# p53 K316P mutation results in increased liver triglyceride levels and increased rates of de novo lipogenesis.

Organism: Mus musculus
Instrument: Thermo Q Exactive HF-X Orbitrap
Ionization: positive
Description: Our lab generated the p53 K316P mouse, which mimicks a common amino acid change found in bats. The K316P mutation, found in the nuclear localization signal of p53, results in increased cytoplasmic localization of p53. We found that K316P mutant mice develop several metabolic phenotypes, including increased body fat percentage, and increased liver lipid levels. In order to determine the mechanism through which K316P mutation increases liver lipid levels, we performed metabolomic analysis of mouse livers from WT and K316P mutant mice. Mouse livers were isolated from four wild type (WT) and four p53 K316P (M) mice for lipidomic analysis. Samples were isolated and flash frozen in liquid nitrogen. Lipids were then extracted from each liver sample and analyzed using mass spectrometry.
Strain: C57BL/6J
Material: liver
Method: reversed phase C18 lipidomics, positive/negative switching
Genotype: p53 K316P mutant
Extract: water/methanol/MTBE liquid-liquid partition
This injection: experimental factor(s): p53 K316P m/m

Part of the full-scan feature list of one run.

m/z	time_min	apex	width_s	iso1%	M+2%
462.3924	5.28	4.4e5	16	30	-
310.3106	5.32	7.4e5	16	-	-
510.3925	5.35	1.6e6	14	35	-
832.6364	5.37	4.9e5	145	-	-
538.3874	5.39	9.3e6	13	33	6
560.3687	5.39	4.4e5	13	36	-
645.4629	5.44	5.0e5	65	58	-
678.4723	5.48	4.9e5	18	39	-
565.4051	5.52	5.4e5	17	43	-
725.5214	5.52	4.3e5	43	43	-
703.5083	5.58	4.7e5	51	-	-
681.4955	5.60	5.4e5	45	31	-
432.3838	5.66	8.9e5	15	-	-
632.4640	5.68	8.6e5	32	38	-
482.4210	5.72	5.9e6	14	32	6
456.4052	5.72	3.1e6	14	31	16
324.3262	5.74	5.4e5	221	25	-
326.3783	5.77	1.8e6	18	26	-
498.3950	5.79	4.4e5	30	33	-
638.5469	5.79	4.3e5	17	38	-
634.4801	5.81	8.8e5	39	62	-
725.5211	5.81	5.8e5	64	36	-
618.5057	5.83	9.2e6	35	38	8
616.4906	5.83	7.9e6	31	39	-
560.5039	5.83	5.8e6	10	39	9
594.5100	5.83	1.1e6	25	-	-
487.2309	5.83	5.2e5	18	-	-
250.1779	5.85	9.6e5	125	-	-
722.5520	5.85	4.8e5	42	32	-
432.3451	5.87	1.3e6	16	30	-
595.5125	5.89	4.4e5	15	-	-
576.4989	5.92	4.1e6	18	29	-
312.3624	5.92	2.2e6	14	26	-
401.3414	5.92	1.2e6	8	32	-
681.4946	5.92	7.1e5	60	75	-
747.5347	5.92	5.5e5	84	39	-
575.2838	5.92	4.5e5	19	-	-
383.3309	5.92	4.4e5	12	-	-
507.3659	5.94	1.7e6	18	31	-
790.5579	5.94	1.5e6	24	79	-
290.3029	5.94	1.3e6	11	22	-
306.2767	5.94	9.0e5	12	-	-
266.1728	5.94	8.7e5	19	-	-
467.3729	5.94	7.5e5	14	-	-
659.4823	5.94	6.0e5	85	78	-
531.2574	5.94	5.9e5	18	28	-
437.1936	5.94	5.5e5	19	40	-
838.5593	5.94	5.5e5	33	-	-
876.6636	5.94	5.4e5	142	-	-
664.5101	5.94	4.3e5	22	-	-
567.5825	5.96	7.3e6	11	41	8
325.3211	5.96	1.9e6	11	25	-
593.5981	5.96	1.8e6	11	48	11
344.3522	5.96	1.2e6	11	27	-
331.3294	5.96	9.2e5	11	-	-
332.2925	5.96	6.3e5	13	-	-
619.3109	5.96	4.4e5	20	41	-
573.5907	5.96	4.4e5	10	45	-
788.6104	5.99	7.3e5	87	-	-
1080.7978	5.99	6.9e5	34	68	-
964.7139	5.99	5.7e5	118	-	-
1256.9039	5.99	5.0e5	42	78	-
748.0358	5.99	4.9e5	57	-	-
391.2843	6.01	1.8e6	12	-	-
316.3187	6.01	7.8e5	13	-	-
310.3104	6.04	8.8e6	13	21	3
637.4686	6.04	6.8e5	70	-	-
293.2839	6.04	5.8e5	11	-	-
817.5454	6.04	4.4e5	13	-	-
342.3730	6.06	9.4e5	12	25	-
1212.8789	6.06	4.8e5	66	-	-
993.7506	6.06	4.7e5	115	-	-
619.6138	6.06	4.4e5	8	-	-
693.4556	6.06	4.4e5	26	-	-
552.4026	6.08	2.6e7	12	31	6
574.3844	6.08	1.6e6	11	32	-
787.6174	6.08	6.2e5	36	-	-
392.2878	6.08	5.9e5	12	-	-
704.0097	6.08	5.0e5	75	-	-
413.2664	6.10	1.0e7	12	28	4
578.4183	6.10	1.6e6	14	53	-
429.2404	6.10	1.1e6	8	24	-
788.5443	6.10	1.0e6	29	-	-
454.2927	6.10	4.8e5	9	33	-
1169.8553	6.12	5.1e5	62	54	-
726.0226	6.12	4.8e5	59	-	-
703.5082	6.19	6.0e5	75	-	-
621.3107	6.21	9.7e6	13	36	7
643.2927	6.21	4.0e6	13	35	8
722.4310	6.21	3.2e6	13	45	12
708.4154	6.21	2.5e6	13	47	12
659.2664	6.21	1.3e6	12	33	-
565.2480	6.21	1.2e6	13	31	-
681.3667	6.21	1.0e6	13	39	-
684.3192	6.21	9.7e5	13	31	-
638.3371	6.21	5.7e5	13	39	-
312.3261	6.21	5.5e5	14	24	-
665.3483	6.23	5.3e5	12	-	-
336.3261	6.32	7.9e5	13	27	-
597.4969	6.32	6.1e5	21	34	-
789.5470	6.32	4.3e5	31	-	-
298.3105	6.34	5.3e5	19	-	-
992.7472	6.38	7.5e5	132	-	-
618.5291	6.40	1.7e6	19	25	-
446.3608	6.42	1.6e6	23	30	-
814.5583	6.51	5.4e5	45	-	-
637.9708	6.52	4.6e5	66	-	-
480.2783	6.57	1.6e6	14	28	-
462.2676	6.57	8.8e5	14	32	-
649.4659	6.57	5.3e5	15	43	-
782.4982	6.57	5.1e5	14	53	32
593.4426	6.57	4.9e5	77	-	-
672.5013	6.57	4.6e5	13	52	27
677.4614	6.59	8.3e5	13	33	-
473.3187	6.59	8.0e5	11	32	-
615.4567	6.59	5.3e5	56	79	-
352.3575	6.62	2.3e6	11	23	-
1036.7734	6.62	6.8e5	116	-	-
955.5705	6.64	5.8e5	12	53	-
756.5554	6.68	4.5e5	12	-	-
904.6937	6.70	8.7e5	191	-	-
838.4774	6.75	1.6e6	12	55	21
538.4238	6.75	1.1e6	10	30	-
822.5033	6.75	9.9e5	10	63	-
566.4189	6.75	5.2e5	12	35	-
905.6978	6.83	4.7e5	147	-	-
460.4153	6.90	2.7e6	11	35	-
860.6674	6.90	7.1e5	77	53	-
772.6147	6.90	5.4e5	121	-	-
820.5492	6.92	1.1e6	12	53	-
804.5561	6.95	8.5e5	18	-	-
816.6413	6.95	6.6e5	113	-	-
728.5891	6.95	4.7e5	102	42	-
368.4254	6.97	1.7e7	112	28	-
822.4825	6.97	1.3e7	10	50	21
219.1745	6.97	7.0e6	10	16	-
801.5526	6.97	5.9e6	10	62	16
798.5650	6.97	2.3e6	12	52	-
806.5083	6.97	2.3e6	10	52	17
510.4527	6.97	1.3e6	11	34	-
203.1433	6.97	1.3e6	10	15	-
828.5640	6.97	9.7e5	10	52	22
826.5950	6.97	7.0e5	12	45	-
467.3729	6.97	4.7e5	32	-	-
484.4366	7.01	2.6e6	11	32	-
460.3767	7.01	1.3e6	22	27	-
546.4500	7.01	8.1e5	19	38	-
656.5082	7.01	7.7e5	15	51	-
772.6548	7.01	5.5e5	22	46	-
354.4098	7.03	7.3e6	11	25	4
661.4656	7.06	1.3e6	16	45	-
774.5646	7.08	3.4e6	22	46	17
756.5547	7.08	1.9e6	11	55	-
772.5497	7.13	2.1e6	11	52	-
818.5884	7.13	7.2e5	21	51	24
796.5487	7.18	1.4e6	21	52	-
340.3941	7.20	8.1e6	13	27	4
849.5070	7.20	4.7e5	9	-	-
385.2741	7.22	8.4e6	10	27	4
889.4998	7.22	3.2e6	10	60	16
884.5447	7.22	2.4e6	10	59	17
867.5179	7.22	2.2e6	10	51	19
911.4820	7.22	1.7e6	11	58	16
816.5751	7.22	1.5e6	14	53	-
780.5547	7.22	1.3e6	20	47	-
905.4712	7.22	4.3e5	10	51	-
840.5750	7.25	1.0e6	11	58	-
419.3156	7.25	4.8e5	65	-	-
441.2979	7.27	1.9e6	107	28	-
804.5550	7.29	7.7e5	13	58	-
590.4756	7.29	5.7e5	14	-	-
266.1729	7.29	5.4e5	14	-	-
624.4473	7.29	5.3e5	10	40	-
575.2844	7.29	4.9e5	11	-	-
327.3817	7.29	4.7e5	13	-	-
360.3239	7.32	1.3e6	10	30	-
321.3154	7.32	1.0e6	12	24	-
327.2533	7.32	7.9e5	18	23	-
782.5680	7.32	7.5e5	25	47	-
531.2578	7.32	6.2e5	11	-	-
487.2315	7.32	5.7e5	10	-	-
437.1938	7.32	5.0e5	12	-	-
431.3887	7.32	5.0e5	10	-	-
429.3193	7.32	4.6e5	15	-	-
617.4925	7.32	4.6e5	15	-	-
488.3948	7.32	4.3e5	19	37	-
338.3419	7.34	1.4e7	11	26	2
370.4047	7.34	3.1e6	11	26	-
606.4497	7.34	2.0e6	8	36	-
675.6768	7.34	1.7e6	10	44	12
493.3504	7.34	1.3e6	18	30	-
344.3502	7.34	7.9e5	8	-	-
602.4158	7.34	5.9e5	8	34	-
572.4661	7.34	5.3e5	29	33	-
580.4344	7.36	6.9e6	10	33	7
568.4279	7.36	1.0e6	11	37	-
801.5853	7.39	5.1e5	14	-	-
425.3605	7.41	5.3e5	10	-	-
815.4849	7.41	4.6e5	11	48	-
311.2583	7.41	4.4e5	13	-	-
772.5492	7.43	1.9e6	11	50	-
312.3262	7.46	2.9e6	15	21	-
361.2739	7.46	1.2e6	11	23	-
865.4993	7.46	1.0e6	11	52	-
860.5453	7.46	7.0e5	11	52	-
843.5176	7.46	6.1e5	8	56	-
887.4818	7.46	6.0e5	11	48	-
387.2902	7.50	5.7e5	9	-	-
822.5649	7.53	5.3e6	10	49	-
877.7263	7.53	1.6e6	10	-	-
880.7457	7.53	1.4e6	10	-	-
844.5482	7.53	4.5e5	7	-	-
926.8150	7.53	4.4e5	8	-	-
826.5394	7.55	1.4e6	10	54	-
879.7418	7.59	2.6e6	10	-	-
900.8012	7.59	2.2e6	10	-	-
480.2783	7.59	2.0e6	11	27	-
881.7558	7.59	1.4e6	10	54	-
899.7893	7.59	1.4e6	10	-	-
895.7152	7.59	1.1e6	10	-	-
462.2675	7.59	1.0e6	11	31	-
878.7296	7.59	9.9e5	10	-	-
905.7561	7.59	9.5e5	10	-	-
903.7419	7.59	8.6e5	10	-	-
776.2326	7.59	8.1e5	10	73	75
810.5280	7.59	6.1e5	11	52	-
421.3791	7.59	5.5e5	19	29	-
728.6265	7.59	4.4e5	13	38	-
385.2739	7.62	5.5e6	11	27	-
337.2737	7.62	5.4e6	11	22	-
841.4992	7.62	4.5e6	10	53	15
863.4814	7.62	2.5e6	10	49	-
819.5173	7.62	2.4e6	10	51	-
836.5443	7.62	2.3e6	11	56	23
726.6119	7.62	1.2e6	13	39	-
488.4464	7.62	6.5e5	8	-	-
857.4706	7.62	6.1e5	10	60	-
647.5056	7.62	5.5e5	11	-	-
788.5485	7.62	5.3e5	10	59	-
503.3711	7.62	5.1e5	8	-	-
801.5066	7.62	4.8e5	10	-	-
879.4551	7.62	4.7e5	8	-	-
435.3948	7.64	1.8e6	26	32	-
740.6276	7.64	1.6e6	19	49	14
770.6391	7.64	1.5e6	14	42	-
806.7092	7.64	5.5e5	10	75	39
724.5962	7.64	5.2e5	14	46	-
835.7611	7.64	4.3e5	10	46	-
929.4467	7.67	9.5e6	10	74	28
1016.5519	7.67	1.6e6	10	78	34
987.4999	7.67	1.1e6	10	88	39
1030.5674	7.67	9.5e5	10	81	37
738.6119	7.67	7.9e5	14	55	-
326.3419	7.67	4.4e5	9	-	-
754.6430	7.72	3.7e6	13	52	11
752.6279	7.72	1.6e6	13	52	-
455.3135	7.72	7.2e5	94	-	-
816.5744	7.72	6.3e5	10	56	-
790.7154	7.72	4.3e5	14	81	-
874.7854	7.74	8.4e6	6	-	-
872.7703	7.74	5.9e6	6	-	-
898.7852	7.74	3.1e6	6	60	-
900.8007	7.74	2.8e6	6	61	-
902.8149	7.74	1.8e6	6	59	-
870.7559	7.74	1.7e6	6	54	-
896.7700	7.74	1.7e6	6	61	-
880.7453	7.74	1.4e6	6	-	-
922.7855	7.74	1.2e6	6	-	-
849.7747	7.74	1.1e6	37	-	-
850.7831	7.74	9.8e5	7	45	-
878.7296	7.74	9.7e5	6	-	-
920.7693	7.74	9.5e5	7	-	-
924.7995	7.74	7.8e5	6	-	-
907.7715	7.74	6.9e5	6	-	-
882.7606	7.74	6.8e5	7	-	-
906.7604	7.74	5.2e5	10	-	-
780.5168	7.76	1.2e6	9	45	18
805.5561	7.76	5.5e5	12	-	-
780.5534	7.79	2.2e6	10	47	-
726.5050	7.79	6.6e5	9	-	-
604.4610	7.79	5.5e5	10	-	-
784.4917	7.79	4.7e5	12	37	-
798.5646	7.81	3.1e6	12	55	-
768.6590	7.81	6.4e5	21	46	-
387.2897	7.84	1.2e6	12	31	-
891.5148	7.84	8.4e5	10	52	-
869.5330	7.84	5.1e5	9	53	-
886.5593	7.84	4.9e5	9	50	-
776.5777	7.86	1.5e6	17	45	-
361.2738	7.86	1.3e6	19	27	-
817.4995	7.86	1.3e6	10	46	-
653.4416	7.86	9.0e5	9	39	-
839.4817	7.86	7.4e5	10	57	-
812.5449	7.86	7.0e5	10	44	-
795.5162	7.86	6.0e5	7	-	-
363.2898	7.86	6.0e5	10	-	-
852.5544	7.88	9.8e6	9	56	16
874.5369	7.88	7.7e5	9	55	-
768.5192	7.88	4.4e5	7	-	-
592.4696	7.91	5.5e5	8	-	-
606.4764	7.93	1.7e6	10	35	-
594.4498	7.93	1.5e6	8	33	-
776.5234	7.93	9.9e5	13	-	-
588.4663	7.93	4.8e5	10	-	-
628.4596	7.93	4.4e5	10	-	-
585.4124	7.93	4.3e5	10	40	-
548.4654	7.95	2.5e6	11	37	-
566.4548	7.95	1.5e6	8	33	-
508.4730	7.95	1.2e6	8	43	-
621.4283	7.95	6.0e5	8	37	-
762.5062	7.95	4.4e5	10	-	-
774.5642	7.98	3.7e6	21	45	-
469.3292	7.98	9.3e5	52	-	-
702.5065	7.98	9.2e5	8	-	-
703.5100	7.98	7.5e5	13	32	-
802.5382	8.00	6.4e6	13	53	-
876.7998	8.00	4.7e6	10	-	-
898.7851	8.00	2.7e6	10	-	-
902.8152	8.00	2.0e6	10	-	-
901.8042	8.00	1.6e6	10	-	-
896.7701	8.00	1.5e6	10	61	-
846.7536	8.00	1.2e6	10	-	-
920.7691	8.00	9.1e5	10	53	-
871.7579	8.00	8.2e5	10	-	-
924.8006	8.00	8.1e5	11	-	-
488.4463	8.00	7.5e5	10	31	-
772.5518	8.00	6.1e5	17	56	-
788.5443	8.00	5.6e5	7	-	-
824.5218	8.00	5.3e5	11	58	-
689.4939	8.00	4.4e5	64	51	-
337.2737	8.02	5.0e6	10	25	-
793.4988	8.02	2.1e6	10	44	-
815.4810	8.02	1.3e6	10	56	-
771.5166	8.02	6.7e5	10	-	-
574.4806	8.05	8.4e6	13	35	5
534.4883	8.05	4.3e6	10	38	7
671.5033	8.05	1.9e6	11	55	12
784.5848	8.05	1.6e6	10	35	-
590.4544	8.05	1.2e6	12	42	-
878.4955	8.05	9.7e5	11	-	-
900.4756	8.05	5.1e5	9	-	-
856.5125	8.07	4.0e6	10	60	18
577.5195	8.07	3.7e6	10	-	-
601.5215	8.07	2.9e6	10	-	-
879.7409	8.07	2.6e6	10	-	-
599.5041	8.07	1.9e6	11	-	-
877.7256	8.07	1.6e6	10	62	-
881.7559	8.07	1.5e6	10	69	-
922.7844	8.07	1.1e6	10	-	-
903.8186	8.07	1.1e6	10	-	-
903.7434	8.07	1.1e6	10	-	-
895.7143	8.07	9.0e5	11	60	-
853.7271	8.07	5.7e5	10	-	-
867.5108	8.07	5.7e5	20	-	-
893.6998	8.07	5.5e5	13	-	-
901.7268	8.07	5.0e5	10	-	-
764.5224	8.07	4.5e5	17	66	-
752.5223	8.12	7.2e6	8	47	-
800.5793	8.12	3.9e6	10	46	-
430.3798	8.12	2.4e6	8	32	-
429.3728	8.12	1.5e6	8	-	-
810.5078	8.12	7.8e5	8	61	-
469.3653	8.12	7.8e5	8	47	-
725.5320	8.12	6.8e5	6	52	-
774.5052	8.12	5.8e5	8	42	-
850.5360	8.15	4.2e6	14	54	-
512.4676	8.15	9.2e5	10	-	-
879.4999	8.15	6.6e5	13	-	-
754.6435	8.17	2.0e6	10	59	-
791.7114	8.17	4.9e5	7	-	-
826.5939	8.19	1.7e6	11	47	-
808.5857	8.19	8.7e5	13	-	-
800.5203	8.21	5.7e6	8	50	-
600.4962	8.21	4.8e6	26	30	-
816.4945	8.21	9.1e5	8	-	-
796.5488	8.24	1.3e6	8	37	-
1210.8140	8.24	1.2e6	10	73	38
760.4922	8.24	1.2e6	8	47	-
387.2898	8.24	1.1e6	10	-	-
1215.7699	8.24	7.0e5	7	59	-
1231.7450	8.24	4.8e5	7	122	-
619.4728	8.24	4.5e5	8	-	-
798.5645	8.26	6.3e6	9	46	-
876.7999	8.26	4.1e6	6	-	-
900.5516	8.26	3.4e6	9	57	18
820.5486	8.26	1.8e6	9	-	-
802.5936	8.26	1.6e6	11	48	-
620.4925	8.26	1.6e6	9	-	-
899.7892	8.26	1.4e6	7	-	-
896.7689	8.26	1.3e6	7	-	-
848.7696	8.26	1.2e6	16	55	-
903.8182	8.26	1.1e6	7	-	-
922.7839	8.26	9.3e5	14	-	-
784.5850	8.26	9.2e5	10	-	-
903.7408	8.26	7.0e5	4	-	-
363.2894	8.26	6.8e5	11	-	-
924.7998	8.26	6.4e5	6	-	-
916.5246	8.26	5.8e5	7	-	-
847.7587	8.26	5.0e5	14	-	-
618.5075	8.28	2.0e6	16	44	-
